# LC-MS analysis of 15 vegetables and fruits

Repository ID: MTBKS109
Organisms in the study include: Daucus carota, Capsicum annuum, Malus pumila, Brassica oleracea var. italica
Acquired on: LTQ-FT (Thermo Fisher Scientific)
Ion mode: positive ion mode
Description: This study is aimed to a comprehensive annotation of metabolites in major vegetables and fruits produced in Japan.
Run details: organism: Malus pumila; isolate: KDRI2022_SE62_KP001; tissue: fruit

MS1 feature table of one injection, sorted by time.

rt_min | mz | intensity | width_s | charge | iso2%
45.89 | 321.014 | 5.0e3 | 32 | - | -
45.97 | 751.770 | 1.9e4 | 125 | - | -
45.97 | 307.105 | 6.6e3 | 32 | - | -
46.05 | 279.159 | 6.4e3 | 36 | - | -
46.12 | 251.127 | 3.5e4 | 18 | - | -
46.19 | 414.044 | 1.2e4 | 144 | - | -
46.43 | 349.149 | 3.0e4 | 18 | - | -
46.43 | 471.219 | 2.6e4 | 23 | - | -
46.57 | 967.414 | 2.1e4 | 111 | - | -
46.63 | 964.828 | 2.5e4 | 32 | - | -
46.63 | 615.791 | 2.0e4 | 184 | - | -
46.68 | 924.181 | 2.5e4 | 22 | - | -
46.68 | 434.274 | 2.2e4 | 22 | - | -
46.68 | 847.063 | 1.5e4 | 64 | - | -
46.75 | 610.568 | 2.4e4 | 685 | - | -
46.75 | 273.087 | 1.9e4 | 22 | - | -
46.75 | 839.156 | 1.5e4 | 70 | - | -
46.75 | 295.092 | 1.2e4 | 27 | - | -
46.75 | 290.088 | 1.1e4 | 22 | - | -
46.81 | 748.643 | 2.9e4 | 366 | - | -
47.21 | 453.113 | 9.2e3 | 28 | - | -
47.35 | 438.234 | 1.4e4 | 18 | - | -
47.35 | 1127.629 | 9.6e3 | 31 | - | -
47.51 | 303.050 | 3.4e4 | 18 | - | -
47.58 | 414.041 | 8.6e3 | 32 | - | -
47.65 | 964.829 | 1.7e4 | 29 | - | -
47.72 | 371.206 | 3.2e4 | 17 | - | -
47.72 | 409.161 | 2.4e4 | 13 | - | -
47.72 | 209.153 | 1.7e4 | 13 | - | -
47.80 | 450.231 | 1.4e4 | 17 | - | -
47.80 | 271.154 | 9.7e3 | 17 | - | -
47.80 | 266.232 | 9.1e3 | 332 | - | -
47.86 | 292.060 | 8.5e3 | 26 | - | -
48.01 | 446.184 | 7.6e3 | 21 | - | -
48.07 | 1030.285 | 7.7e3 | 55 | - | -
48.12 | 999.270 | 2.9e4 | 30 | 1 | -
48.28 | 962.242 | 2.3e4 | 280 | - | -
48.28 | 1120.622 | 1.5e4 | 46 | - | -
48.36 | 964.828 | 2.7e4 | 135 | - | -
48.36 | 613.691 | 2.3e4 | 303 | - | -
48.36 | 926.190 | 2.1e4 | 20 | - | -
48.36 | 967.412 | 2.0e4 | 34 | - | -
48.36 | 459.125 | 1.7e4 | 24 | - | -
48.36 | 1124.110 | 1.2e4 | 53 | - | -
48.36 | 271.188 | 1.0e4 | 159 | - | -
48.53 | 269.138 | 3.5e4 | 24 | - | -
48.53 | 448.219 | 3.3e4 | 19 | - | -
48.53 | 307.103 | 7.3e3 | 37 | - | -
49.00 | 385.091 | 1.7e4 | 330 | - | -
49.08 | 551.305 | 3.3e4 | 44 | - | -
49.08 | 847.069 | 1.2e4 | 79 | - | -
49.08 | 414.045 | 9.9e3 | 74 | - | -
49.08 | 250.209 | 7.6e3 | 38 | - | -
49.25 | 614.741 | 3.5e4 | 112 | - | -
49.25 | 1029.275 | 2.2e4 | 28 | - | -
49.45 | 237.184 | 1.3e4 | 38 | - | -
49.65 | 962.244 | 2.0e4 | 49 | - | -
49.74 | 343.266 | 6.3e3 | 40 | - | -
49.79 | 269.174 | 1.3e4 | 24 | - | -
49.85 | 448.252 | 2.1e4 | 65 | - | -
49.85 | 317.195 | 1.8e4 | 15 | - | -
49.85 | 145.049 | 6.1e3 | 54 | - | -
49.85 | 671.534 | 5.5e3 | 69 | - | -
49.91 | 967.428 | 1.6e4 | 65 | - | -
49.91 | 469.182 | 1.6e4 | 49 | - | -
49.99 | 199.029 | 1.4e4 | 39 | - | -
50.08 | 750.204 | 3.1e4 | 445 | - | -
50.08 | 612.646 | 2.9e4 | 282 | - | -
50.08 | 964.823 | 2.4e4 | 154 | - | -
50.08 | 959.685 | 1.7e4 | 36 | - | -
50.08 | 839.172 | 1.2e4 | 54 | - | -
50.08 | 239.212 | 9.2e3 | 45 | - | -
50.17 | 748.643 | 2.5e4 | 156 | - | -
50.17 | 671.964 | 2.5e4 | 456 | - | -
50.17 | 967.411 | 2.0e4 | 97 | - | -
50.17 | 473.235 | 1.7e4 | 24 | - | -
50.25 | 288.217 | 3.2e4 | 23 | - | -
50.25 | 846.065 | 1.3e4 | 189 | - | -
50.54 | 711.203 | 3.3e4 | 19 | - | -
50.54 | 593.198 | 2.6e4 | 22 | - | -
50.65 | 307.102 | 6.6e3 | 40 | - | -
51.03 | 613.692 | 1.8e4 | 21 | - | -
51.03 | 196.017 | 1.3e4 | 94 | - | -
51.15 | 670.711 | 1.1e4 | 33 | - | -
51.25 | 199.988 | 9.4e3 | 191 | - | -
51.25 | 326.115 | 6.5e3 | 35 | - | -
51.30 | 847.061 | 1.1e4 | 21 | - | -
51.30 | 392.288 | 1.0e4 | 42 | - | -
51.30 | 292.060 | 5.4e3 | 37 | - | -
51.48 | 414.044 | 9.6e3 | 244 | - | -
51.55 | 293.172 | 2.5e4 | 22 | - | -
51.55 | 413.267 | 8.4e3 | 52 | - | -
51.61 | 392.283 | 8.3e3 | 49 | - | -
51.79 | 747.091 | 2.7e4 | 96 | - | -
51.79 | 271.188 | 7.8e3 | 54 | - | -
51.87 | 751.772 | 1.1e4 | 30 | - | -
51.94 | 224.011 | 1.3e4 | 326 | - | -
52.01 | 959.675 | 1.5e4 | 80 | - | -
52.15 | 843.095 | 2.5e4 | 109 | - | -
52.15 | 325.211 | 1.2e4 | 418 | - | -
52.23 | 612.300 | 5.0e3 | 29 | - | -
52.29 | 307.102 | 1.7e4 | 20 | - | -
52.29 | 967.429 | 1.5e4 | 21 | - | -
52.43 | 1124.115 | 1.4e4 | 33 | - | -
52.70 | 748.643 | 2.1e4 | 23 | - | -
52.70 | 846.077 | 1.1e4 | 23 | - | -
52.70 | 751.764 | 1.1e4 | 40 | - | -
52.70 | 266.233 | 8.0e3 | 48 | - | -
52.83 | 674.484 | 1.6e4 | 348 | - | -
52.83 | 847.067 | 1.2e4 | 52 | - | -
52.96 | 292.060 | 6.7e3 | 34 | - | -
53.16 | 962.245 | 2.0e4 | 131 | - | -
53.16 | 964.823 | 2.0e4 | 26 | - | -
53.24 | 224.186 | 1.5e4 | 34 | - | -
53.40 | 343.265 | 8.9e3 | 42 | - | -
53.46 | 847.058 | 1.0e4 | 37 | - | -
53.51 | 271.188 | 8.8e3 | 102 | - | -
53.66 | 967.408 | 1.3e4 | 20 | - | -
53.66 | 839.173 | 1.3e4 | 33 | - | -
53.66 | 751.773 | 1.2e4 | 60 | - | -
53.73 | 562.954 | 9.0e3 | 49 | - | -
53.94 | 964.826 | 2.1e4 | 26 | - | -
53.94 | 392.290 | 9.2e3 | 29 | - | -
53.94 | 414.047 | 7.5e3 | 34 | - | -
54.01 | 266.232 | 9.0e3 | 305 | - | -
54.01 | 413.267 | 6.4e3 | 52 | - | -
54.08 | 1105.769 | 1.3e4 | 37 | - | -
54.27 | 239.211 | 7.6e3 | 20 | - | -
54.47 | 614.329 | 3.0e4 | 47 | - | -
54.47 | 747.090 | 2.4e4 | 150 | - | -
54.54 | 751.766 | 1.2e4 | 27 | - | -
54.54 | 747.879 | 7.6e3 | 44 | - | -
54.60 | 199.988 | 8.5e3 | 77 | - | -
54.74 | 562.071 | 1.1e4 | 37 | - | -
54.74 | 847.074 | 1.0e4 | 22 | - | -
54.79 | 381.242 | 8.2e3 | 29 | - | -
54.90 | 170.154 | 2.2e4 | 23 | - | -
54.95 | 188.164 | 3.5e4 | 23 | - | -
55.01 | 612.646 | 2.8e4 | 49 | - | -
55.01 | 419.191 | 1.9e4 | 16 | - | -
55.01 | 561.198 | 1.0e4 | 31 | - | -
55.09 | 964.826 | 2.2e4 | 69 | - | -
55.33 | 674.486 | 1.5e4 | 22 | - | -
55.43 | 341.248 | 5.9e3 | 39 | - | -
55.49 | 199.987 | 5.2e3 | 36 | - | -
55.60 | 397.236 | 9.4e3 | 43 | - | -
55.67 | 843.096 | 2.1e4 | 60 | - | -
55.67 | 562.071 | 9.9e3 | 40 | - | -
55.75 | 674.479 | 1.3e4 | 36 | - | -
55.75 | 839.173 | 8.3e3 | 30 | - | -
55.93 | 1120.616 | 1.3e4 | 80 | - | -
55.98 | 964.830 | 2.0e4 | 41 | - | -
55.98 | 670.720 | 1.0e4 | 60 | - | -
55.98 | 271.187 | 9.3e3 | 55 | - | -
56.10 | 292.060 | 6.9e3 | 30 | - | -
56.17 | 224.011 | 9.6e3 | 60 | - | -
56.17 | 371.225 | 6.5e3 | 55 | - | -
56.31 | 562.951 | 1.1e4 | 37 | - | -
56.37 | 748.644 | 2.0e4 | 72 | - | -
56.37 | 839.167 | 1.0e4 | 21 | - | -
56.48 | 392.285 | 1.0e4 | 112 | - | -
56.66 | 967.414 | 1.2e4 | 23 | - | -
56.66 | 371.223 | 6.7e3 | 26 | - | -
56.66 | 239.212 | 6.6e3 | 35 | - | -
56.93 | 199.987 | 8.4e3 | 80 | - | -
56.93 | 250.209 | 5.0e3 | 33 | - | -
56.98 | 959.676 | 1.5e4 | 129 | - | -
56.98 | 414.044 | 9.1e3 | 139 | - | -
57.02 | 198.185 | 3.2e4 | 1997 | - | -
57.09 | 749.419 | 8.6e3 | 26 | - | -
57.30 | 846.077 | 1.3e4 | 39 | - | -
57.36 | 671.965 | 2.3e4 | 212 | - | -
57.36 | 613.691 | 1.8e4 | 244 | - | -
57.36 | 967.412 | 1.5e4 | 26 | - | -
57.46 | 747.091 | 2.5e4 | 167 | - | -
57.46 | 413.265 | 8.4e3 | 69 | - | -
57.58 | 751.768 | 1.3e4 | 45 | - | -
57.73 | 327.271 | 8.1e3 | 173 | - | -
57.73 | 292.061 | 4.7e3 | 27 | - | -
57.96 | 749.428 | 7.7e3 | 39 | - | -
58.09 | 325.211 | 9.3e3 | 576 | - | -
58.15 | 846.061 | 1.3e4 | 47 | - | -
58.22 | 615.791 | 1.8e4 | 837 | - | -
58.22 | 411.205 | 6.6e3 | 28 | - | -
58.29 | 614.336 | 2.8e4 | 73 | - | -
58.29 | 293.172 | 1.2e4 | 47 | - | -
58.29 | 199.988 | 6.1e3 | 85 | - | -
58.35 | 1122.356 | 1.1e4 | 25 | - | -
58.35 | 239.212 | 8.3e3 | 72 | - | -
58.35 | 359.262 | 7.7e3 | 63 | - | -
58.41 | 614.739 | 3.2e4 | 55 | - | -
58.47 | 670.712 | 1.2e4 | 140 | - | -
58.52 | 414.044 | 9.3e3 | 96 | - | -
58.71 | 613.690 | 1.6e4 | 57 | - | -
58.78 | 839.166 | 1.3e4 | 33 | - | -
58.85 | 368.607 | 1.3e4 | 80 | - | -
58.85 | 846.073 | 1.3e4 | 39 | - | -
58.90 | 962.245 | 1.9e4 | 87 | - | -
59.01 | 749.418 | 8.8e3 | 51 | - | -
59.06 | 266.233 | 4.6e3 | 26 | - | -
